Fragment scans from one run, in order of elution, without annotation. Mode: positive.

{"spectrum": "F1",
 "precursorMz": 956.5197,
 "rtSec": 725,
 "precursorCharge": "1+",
 "MZ": [71.0736, 86.0971, 87.1003, 91.9304, 104.1075, 125.0003, 146.9815, 162.9558, 184.0738, 185.0772, 897.4591, 898.4458, 899.4449, 956.5280],
 "int": [2, 23, 2, 5, 2, 12, 4, 1, 100, 7, 6, 10, 2, 13]}

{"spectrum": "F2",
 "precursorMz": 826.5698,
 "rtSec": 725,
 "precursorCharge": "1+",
 "MZ": [60.0817, 71.0737, 86.0971, 104.1074, 125.0001, 184.0736, 185.0773, 826.5733],
 "int": [4, 1, 18, 1, 10, 100, 3, 11]}

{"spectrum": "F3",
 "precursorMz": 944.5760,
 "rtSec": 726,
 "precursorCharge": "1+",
 "MZ": [71.0739, 86.0971, 91.9319, 104.1077, 125.0002, 146.9822, 184.0737, 185.0772, 685.5378, 686.5400, 687.5417, 885.4802, 908.6171, 944.5721],
 "int": [2, 27, 2, 2, 12, 5, 100, 4, 4, 7, 2, 3, 5, 14]}

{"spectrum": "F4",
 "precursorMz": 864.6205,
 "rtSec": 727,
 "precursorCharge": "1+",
 "MZ": [60.0816, 71.0736, 86.0971, 91.9308, 104.1076, 125.0002, 184.0737, 185.0773, 264.2681, 806.5702, 807.5740],
 "int": [4, 1, 18, 2, 1, 9, 100, 3, 2, 16, 6]}

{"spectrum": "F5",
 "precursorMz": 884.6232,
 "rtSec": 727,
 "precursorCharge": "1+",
 "MZ": [71.0738, 86.0972, 91.9300, 104.1076, 125.0002, 184.0737, 185.0773, 826.5731, 827.5767, 884.6121],
 "int": [1, 15, 1, 1, 8, 100, 3, 20, 7, 2]}

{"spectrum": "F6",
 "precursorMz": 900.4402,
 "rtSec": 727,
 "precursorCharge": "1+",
 "MZ": [71.0737, 86.0971, 98.9848, 104.1076, 125.0002, 184.0737, 185.0773, 900.4318],
 "int": [2, 21, 1, 1, 12, 100, 5, 7]}

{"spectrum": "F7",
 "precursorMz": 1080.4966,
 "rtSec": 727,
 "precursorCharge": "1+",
 "MZ": [86.0971, 91.9323, 98.9846, 104.1077, 120.0581, 125.0002, 184.0737, 185.0774, 1080.4989],
 "int": [23, 1, 3, 3, 1, 16, 100, 4, 25]}

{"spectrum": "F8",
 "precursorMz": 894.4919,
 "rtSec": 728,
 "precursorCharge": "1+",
 "MZ": [71.0735, 86.0972, 104.1075, 125.0002, 184.0737, 185.0777, 186.0780, 894.4967],
 "int": [2, 23, 2, 12, 100, 6, 2, 9]}

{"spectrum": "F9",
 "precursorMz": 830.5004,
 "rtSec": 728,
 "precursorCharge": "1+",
 "MZ": [60.0817, 71.0738, 86.0971, 87.1004, 91.9313, 104.1075, 125.0003, 146.9820, 184.0737, 185.0772, 186.0782, 830.4964],
 "int": [4, 1, 19, 2, 1, 1, 10, 1, 100, 11, 2, 5]}

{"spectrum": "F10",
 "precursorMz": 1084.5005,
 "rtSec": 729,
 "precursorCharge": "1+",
 "MZ": [86.0972, 87.1003, 91.9332, 98.9847, 104.1075, 125.0003, 184.0738, 185.0773, 186.0780, 627.2197, 1084.4963],
 "int": [24, 2, 3, 3, 2, 16, 100, 9, 1, 2, 20]}

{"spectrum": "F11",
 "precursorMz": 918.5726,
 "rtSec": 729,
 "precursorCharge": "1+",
 "MZ": [71.0738, 86.0972, 98.9849, 104.1075, 125.0002, 184.0737, 185.0771, 918.5762],
 "int": [2, 19, 1, 2, 11, 100, 3, 15]}

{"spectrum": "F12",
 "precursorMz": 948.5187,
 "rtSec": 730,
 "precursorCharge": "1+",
 "MZ": [71.0738, 86.0972, 91.9310, 98.9847, 104.1077, 125.0002, 184.0737, 185.0773, 912.5514, 948.5229],
 "int": [2, 20, 1, 2, 2, 13, 100, 6, 2, 9]}

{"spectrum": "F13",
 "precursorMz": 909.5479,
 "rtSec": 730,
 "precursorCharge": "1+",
 "MZ": [86.0972, 91.0551, 91.9321, 95.0861, 104.1076, 125.0003, 184.0738, 185.0771, 283.0193, 341.3062, 649.5172, 816.6137, 852.5812, 909.5447],
 "int": [17, 2, 2, 2, 2, 9, 100, 3, 28, 2, 4, 2, 4, 14]}

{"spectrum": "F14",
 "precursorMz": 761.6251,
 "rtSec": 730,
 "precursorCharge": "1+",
 "MZ": [60.0816, 86.0972, 91.9337, 104.1075, 125.0002, 184.0737, 185.0772, 703.5762, 704.5795],
 "int": [3, 12, 1, 2, 8, 100, 4, 10, 3]}

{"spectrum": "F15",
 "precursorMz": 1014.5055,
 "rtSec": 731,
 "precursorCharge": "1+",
 "MZ": [71.0738, 86.0972, 87.1004, 98.9849, 104.1077, 125.0002, 184.0737, 185.0773, 198.0895, 940.5671, 942.5577, 977.5536, 978.5327, 1014.5162],
 "int": [3, 21, 1, 2, 1, 14, 100, 5, 1, 1, 1, 1, 3, 11]}

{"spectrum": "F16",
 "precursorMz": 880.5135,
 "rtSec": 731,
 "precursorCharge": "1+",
 "MZ": [71.0739, 81.0704, 86.0972, 87.1002, 91.9302, 95.0861, 98.9848, 104.1074, 125.0002, 184.0737, 185.0772, 186.0785, 603.5358, 880.5127],
 "int": [2, 1, 19, 1, 2, 1, 1, 1, 11, 100, 9, 2, 4, 4]}

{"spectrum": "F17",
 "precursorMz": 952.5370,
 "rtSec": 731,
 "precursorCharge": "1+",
 "MZ": [71.0736, 86.0972, 87.1003, 91.9338, 98.9847, 104.1073, 125.0002, 184.0738, 185.0773, 186.0782, 880.5270, 894.4995, 952.5371],
 "int": [2, 20, 1, 2, 2, 1, 13, 100, 7, 1, 1, 1, 7]}

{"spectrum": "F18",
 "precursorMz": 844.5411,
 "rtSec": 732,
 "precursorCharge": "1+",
 "MZ": [60.0816, 71.0737, 86.0972, 91.9280, 91.9343, 95.0862, 104.1076, 109.1019, 125.0003, 184.0738, 185.0775, 198.0897, 264.2691, 407.2754],
 "int": [4, 2, 25, 2, 2, 2, 1, 1, 12, 100, 5, 5, 11, 1]}

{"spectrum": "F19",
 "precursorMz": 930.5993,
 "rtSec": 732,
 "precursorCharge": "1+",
 "MZ": [86.0972, 91.0548, 91.9277, 91.9338, 95.0860, 104.1074, 125.0003, 184.0738, 185.0769, 286.9930, 653.5485, 930.5883],
 "int": [20, 1, 2, 3, 1, 3, 12, 100, 6, 4, 8, 3]}

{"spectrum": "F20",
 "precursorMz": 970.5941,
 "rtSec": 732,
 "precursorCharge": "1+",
 "MZ": [71.0736, 86.0972, 91.9283, 91.9337, 104.1074, 125.0002, 146.9817, 184.0738, 185.0775, 677.5057],
 "int": [2, 21, 1, 1, 2, 12, 3, 100, 6, 1]}

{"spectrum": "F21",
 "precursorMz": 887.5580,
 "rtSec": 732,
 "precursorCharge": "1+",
 "MZ": [67.0550, 71.0863, 81.0705, 86.0972, 91.0551, 95.0863, 125.0003, 184.0737, 185.0775, 341.3053, 627.5363, 628.5403, 828.5792, 829.5815],
 "int": [2, 2, 2, 19, 2, 2, 10, 100, 8, 3, 10, 3, 11, 7]}

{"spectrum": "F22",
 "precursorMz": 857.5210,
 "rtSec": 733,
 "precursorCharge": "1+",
 "MZ": [60.0816, 71.0738, 86.0971, 87.1004, 104.1074, 125.0002, 184.0736, 185.0772, 186.0783, 857.5223],
 "int": [4, 1, 19, 2, 2, 11, 100, 9, 3, 3]}

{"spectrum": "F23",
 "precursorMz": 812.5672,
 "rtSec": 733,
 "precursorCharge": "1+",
 "MZ": [59.0610, 60.0817, 67.0549, 81.0704, 86.0971, 95.0861, 104.1074, 125.0001, 184.0737, 185.0772, 186.0788, 812.5714],
 "int": [3, 5, 1, 1, 21, 1, 5, 12, 100, 9, 4, 7]}

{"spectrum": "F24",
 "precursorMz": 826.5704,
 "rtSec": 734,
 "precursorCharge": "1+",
 "MZ": [60.0817, 71.0738, 86.0971, 91.9317, 104.1074, 125.0002, 184.0737, 185.0774, 826.5734],
 "int": [3, 1, 19, 2, 1, 10, 100, 4, 10]}

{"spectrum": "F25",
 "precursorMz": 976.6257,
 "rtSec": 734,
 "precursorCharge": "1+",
 "MZ": [71.0736, 86.0971, 91.9330, 98.9846, 102.0658, 104.1075, 125.0001, 184.0737, 185.0774, 918.5768, 919.5807],
 "int": [1, 17, 2, 2, 1, 2, 12, 100, 4, 22, 8]}

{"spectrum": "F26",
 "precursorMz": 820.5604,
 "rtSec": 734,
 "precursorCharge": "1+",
 "MZ": [60.0816, 71.0734, 86.0971, 91.9338, 104.1073, 125.0002, 184.0737, 185.0769, 198.0903, 341.3058, 820.5625],
 "int": [4, 2, 24, 2, 2, 12, 100, 4, 2, 1, 17]}

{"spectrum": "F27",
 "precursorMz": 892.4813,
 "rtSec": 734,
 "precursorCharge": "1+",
 "MZ": [71.0738, 86.0971, 87.1003, 91.9323, 98.9846, 104.1075, 125.0001, 184.0736, 185.0773, 186.0782, 259.1700, 833.6052, 834.5949],
 "int": [2, 22, 1, 2, 1, 2, 14, 100, 7, 1, 1, 2, 2]}

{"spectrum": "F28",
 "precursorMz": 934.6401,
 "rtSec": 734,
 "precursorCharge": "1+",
 "MZ": [71.0737, 86.0972, 98.9847, 104.1076, 125.0002, 184.0737, 185.0774, 840.6044, 876.5896, 877.5920],
 "int": [1, 19, 1, 2, 10, 100, 4, 1, 15, 5]}

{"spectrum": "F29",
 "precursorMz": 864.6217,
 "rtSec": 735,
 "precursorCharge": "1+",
 "MZ": [60.0816, 71.0736, 81.0704, 86.0971, 91.9294, 95.0861, 104.1077, 125.0002, 184.0736, 185.0771, 603.5349, 604.5420, 806.5709, 807.5726],
 "int": [4, 1, 1, 18, 1, 1, 2, 9, 100, 4, 2, 2, 14, 5]}

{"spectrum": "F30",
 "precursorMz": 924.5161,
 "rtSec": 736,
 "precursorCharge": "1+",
 "MZ": [71.0737, 86.0971, 87.1003, 98.9847, 104.1076, 125.0001, 184.0475, 184.0736, 185.0771, 186.0782, 924.5251],
 "int": [2, 21, 1, 1, 2, 12, 1, 100, 6, 1, 12]}

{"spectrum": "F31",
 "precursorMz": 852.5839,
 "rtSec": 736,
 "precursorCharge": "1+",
 "MZ": [60.0817, 71.0737, 86.0971, 91.9325, 104.1074, 125.0001, 184.0737, 185.0771, 816.6113, 852.5900],
 "int": [3, 1, 18, 1, 1, 11, 100, 3, 1, 9]}

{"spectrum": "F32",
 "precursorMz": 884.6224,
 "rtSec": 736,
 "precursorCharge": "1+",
 "MZ": [86.0972, 91.9325, 104.1074, 125.0002, 184.0737, 185.0771, 826.5735, 827.5756],
 "int": [16, 1, 1, 9, 100, 4, 18, 6]}

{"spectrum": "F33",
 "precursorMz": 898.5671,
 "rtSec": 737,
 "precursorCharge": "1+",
 "MZ": [71.0738, 81.0707, 86.0972, 104.1077, 125.0003, 146.9821, 184.0738, 185.0774, 679.5275, 680.5298, 839.4946, 840.4970],
 "int": [3, 1, 26, 2, 11, 8, 100, 4, 10, 3, 5, 2]}

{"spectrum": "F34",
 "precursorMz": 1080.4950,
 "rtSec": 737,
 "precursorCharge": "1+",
 "MZ": [86.0971, 91.9287, 98.9848, 104.1074, 120.0577, 125.0001, 184.0737, 185.0775, 1080.5000],
 "int": [23, 1, 3, 2, 1, 16, 100, 5, 26]}

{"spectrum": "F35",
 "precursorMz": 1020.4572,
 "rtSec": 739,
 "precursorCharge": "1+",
 "MZ": [71.0738, 86.0971, 87.1004, 98.9847, 104.1073, 125.0002, 184.0737, 185.0774, 186.0783, 984.4893, 1020.4668],
 "int": [3, 20, 2, 2, 1, 13, 100, 7, 2, 1, 12]}

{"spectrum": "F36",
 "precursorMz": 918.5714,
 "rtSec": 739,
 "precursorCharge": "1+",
 "MZ": [71.0738, 86.0971, 98.9846, 104.1075, 125.0001, 184.0736, 185.0772, 899.6174, 900.6276, 901.6129, 918.5769],
 "int": [1, 20, 1, 2, 12, 100, 3, 1, 1, 1, 12]}

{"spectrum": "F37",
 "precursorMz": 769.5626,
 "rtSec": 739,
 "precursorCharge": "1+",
 "MZ": [60.0816, 71.0738, 86.0971, 104.1077, 125.0002, 184.0736, 185.0771, 769.5635],
 "int": [4, 1, 18, 2, 11, 100, 3, 3]}

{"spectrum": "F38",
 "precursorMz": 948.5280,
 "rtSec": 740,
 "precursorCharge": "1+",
 "MZ": [71.0737, 86.0971, 98.9847, 104.1076, 125.0001, 184.0736, 185.0773, 876.5880, 912.5605, 948.5307],
 "int": [2, 20, 2, 2, 12, 100, 4, 1, 2, 9]}

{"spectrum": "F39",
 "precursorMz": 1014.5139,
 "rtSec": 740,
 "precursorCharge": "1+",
 "MZ": [71.0738, 86.0971, 98.9846, 104.1077, 125.0002, 184.0737, 185.0774, 978.5339, 1014.5237],
 "int": [2, 22, 2, 2, 13, 100, 4, 2, 14]}

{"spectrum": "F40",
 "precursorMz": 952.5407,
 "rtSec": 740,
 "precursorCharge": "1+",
 "MZ": [71.0737, 86.0972, 87.1005, 91.9285, 98.9846, 104.1075, 125.0002, 184.0737, 185.0772, 186.0778, 914.5505, 952.5388],
 "int": [2, 20, 1, 1, 2, 2, 13, 100, 7, 1, 1, 9]}

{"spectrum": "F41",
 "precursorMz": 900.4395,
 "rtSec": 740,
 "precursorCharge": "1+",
 "MZ": [71.0737, 86.0971, 104.1076, 125.0001, 146.9820, 184.0737, 185.0771, 782.5714, 900.4366],
 "int": [2, 19, 2, 10, 2, 100, 4, 1, 3]}

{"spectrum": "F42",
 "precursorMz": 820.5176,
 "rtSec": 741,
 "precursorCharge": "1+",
 "MZ": [60.0817, 71.0738, 86.0971, 91.9305, 104.1075, 125.0002, 162.9557, 184.0737, 185.0771, 761.4509, 762.4539],
 "int": [3, 2, 26, 2, 2, 11, 5, 100, 4, 5, 2]}

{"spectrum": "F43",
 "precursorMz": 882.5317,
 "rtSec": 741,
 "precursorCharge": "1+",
 "MZ": [71.0738, 86.0971, 87.1004, 91.9314, 104.1077, 125.0002, 184.0737, 185.0773, 186.0778, 604.5385, 808.5878, 809.5894, 810.5865, 882.5222],
 "int": [1, 19, 1, 2, 2, 12, 100, 7, 2, 1, 3, 2, 1, 3]}

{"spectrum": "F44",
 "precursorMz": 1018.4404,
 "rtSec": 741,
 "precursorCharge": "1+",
 "MZ": [71.0738, 86.0971, 87.1005, 91.9311, 98.9848, 104.1077, 125.0001, 184.0737, 185.0774, 186.0783, 982.4810],
 "int": [3, 22, 2, 1, 3, 2, 15, 100, 6, 1, 1]}

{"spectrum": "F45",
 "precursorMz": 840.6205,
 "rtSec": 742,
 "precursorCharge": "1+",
 "MZ": [60.0816, 86.0971, 91.9332, 104.1077, 125.0002, 184.0736, 185.0773, 782.5698, 783.5740],
 "int": [3, 17, 1, 1, 9, 100, 2, 17, 4]}

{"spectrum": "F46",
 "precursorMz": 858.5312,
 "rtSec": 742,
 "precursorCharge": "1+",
 "MZ": [60.0816, 71.0737, 86.0971, 87.1003, 104.1076, 125.0002, 184.0736, 185.0771, 186.0781, 784.5861, 785.5906, 858.5367],
 "int": [4, 1, 19, 1, 2, 11, 100, 7, 1, 4, 3, 3]}

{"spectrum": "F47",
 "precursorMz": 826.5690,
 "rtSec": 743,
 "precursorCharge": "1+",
 "MZ": [60.0817, 71.0738, 86.0971, 91.9310, 104.1075, 125.0001, 184.0737, 185.0772, 826.5723],
 "int": [3, 2, 17, 1, 1, 10, 100, 4, 10]}

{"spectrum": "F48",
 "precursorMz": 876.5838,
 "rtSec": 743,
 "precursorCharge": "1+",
 "MZ": [71.0737, 86.0971, 91.9316, 104.1076, 125.0001, 146.9821, 184.0737, 185.0771, 655.5267, 656.5257, 784.5846, 876.5864],
 "int": [2, 20, 1, 2, 11, 3, 100, 3, 1, 1, 1, 10]}

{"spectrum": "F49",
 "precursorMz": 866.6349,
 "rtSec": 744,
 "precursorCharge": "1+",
 "MZ": [60.0816, 71.0739, 86.0972, 104.1079, 125.0002, 184.0737, 185.0774, 198.0897, 808.5859, 809.5896],
 "int": [3, 1, 17, 1, 9, 100, 4, 2, 13, 5]}

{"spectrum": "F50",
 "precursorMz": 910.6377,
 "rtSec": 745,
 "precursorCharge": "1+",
 "MZ": [71.0739, 86.0971, 91.9334, 104.1074, 125.0001, 184.0736, 185.0773, 852.5884, 853.5913],
 "int": [1, 16, 1, 1, 10, 100, 4, 18, 7]}

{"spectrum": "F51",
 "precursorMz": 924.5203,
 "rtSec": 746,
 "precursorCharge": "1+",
 "MZ": [71.0737, 86.0971, 87.1003, 98.9847, 104.1075, 125.0002, 184.0736, 185.0772, 924.5253],
 "int": [2, 20, 1, 1, 1, 12, 100, 6, 14]}

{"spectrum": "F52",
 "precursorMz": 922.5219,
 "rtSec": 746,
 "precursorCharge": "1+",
 "MZ": [71.0737, 86.0971, 98.9848, 104.1077, 125.0002, 184.0736, 185.0773, 922.5267],
 "int": [2, 19, 1, 1, 12, 100, 3, 14]}

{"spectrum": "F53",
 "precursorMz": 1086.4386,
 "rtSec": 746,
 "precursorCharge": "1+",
 "MZ": [86.0971, 87.1001, 98.9845, 104.1074, 125.0000, 184.0737, 185.0771, 222.7730, 629.1737, 1086.4441],
 "int": [22, 1, 4, 1, 16, 100, 6, 1, 1, 24]}

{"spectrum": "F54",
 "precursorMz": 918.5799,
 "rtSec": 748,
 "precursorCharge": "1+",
 "MZ": [71.0737, 86.0972, 91.9305, 104.1076, 125.0002, 184.0737, 185.0766, 918.5792],
 "int": [1, 21, 2, 2, 13, 100, 4, 12]}

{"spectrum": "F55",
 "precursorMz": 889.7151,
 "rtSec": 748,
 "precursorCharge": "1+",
 "MZ": [71.0736, 86.0971, 91.9318, 95.0857, 104.1076, 125.0002, 132.9057, 184.0737, 185.0778, 629.5538, 630.5520, 758.5701, 759.5732],
 "int": [1, 17, 3, 1, 1, 8, 1, 100, 4, 4, 1, 12, 3]}

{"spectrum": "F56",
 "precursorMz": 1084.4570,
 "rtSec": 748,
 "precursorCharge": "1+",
 "MZ": [86.0971, 91.9299, 98.9847, 104.1073, 109.1016, 125.0001, 184.0736, 185.0774, 790.5427, 1084.4463],
 "int": [21, 1, 4, 1, 1, 16, 100, 4, 1, 25]}

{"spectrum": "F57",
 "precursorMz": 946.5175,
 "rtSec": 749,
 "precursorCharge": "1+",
 "MZ": [71.0736, 86.0971, 91.9317, 98.9847, 104.1074, 125.0002, 146.9818, 184.0737, 185.0777, 653.5126, 654.5156, 887.4341],
 "int": [3, 26, 4, 2, 2, 12, 7, 100, 3, 6, 3, 2]}

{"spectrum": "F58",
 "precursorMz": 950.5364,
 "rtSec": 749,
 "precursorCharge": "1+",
 "MZ": [71.0737, 86.0971, 87.1003, 91.9300, 98.9850, 104.1073, 125.0001, 184.0737, 185.0774, 186.0782, 914.5586, 950.5364],
 "int": [2, 20, 1, 2, 2, 1, 13, 100, 6, 1, 1, 8]}

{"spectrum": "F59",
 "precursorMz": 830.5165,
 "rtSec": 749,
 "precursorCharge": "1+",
 "MZ": [60.0816, 71.0738, 86.0971, 104.1076, 125.0002, 146.9822, 184.0737, 185.0772, 830.5226],
 "int": [4, 2, 20, 1, 10, 1, 100, 5, 9]}

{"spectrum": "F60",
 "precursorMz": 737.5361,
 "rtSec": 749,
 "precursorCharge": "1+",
 "MZ": [60.0817, 86.0971, 91.9290, 104.1076, 125.0002, 184.0737, 185.0773, 280.2639, 554.4707, 555.4755, 678.4679, 737.5344],
 "int": [2, 13, 2, 4, 8, 100, 3, 2, 13, 3, 2, 5]}

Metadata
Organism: Homo sapiens
Instrument: Q-Exactive
Preparation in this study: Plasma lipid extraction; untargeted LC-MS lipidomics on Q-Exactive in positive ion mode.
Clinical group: normal control
Material: plasma
Method: positive mode LC-MS, Q-Exactive
Title: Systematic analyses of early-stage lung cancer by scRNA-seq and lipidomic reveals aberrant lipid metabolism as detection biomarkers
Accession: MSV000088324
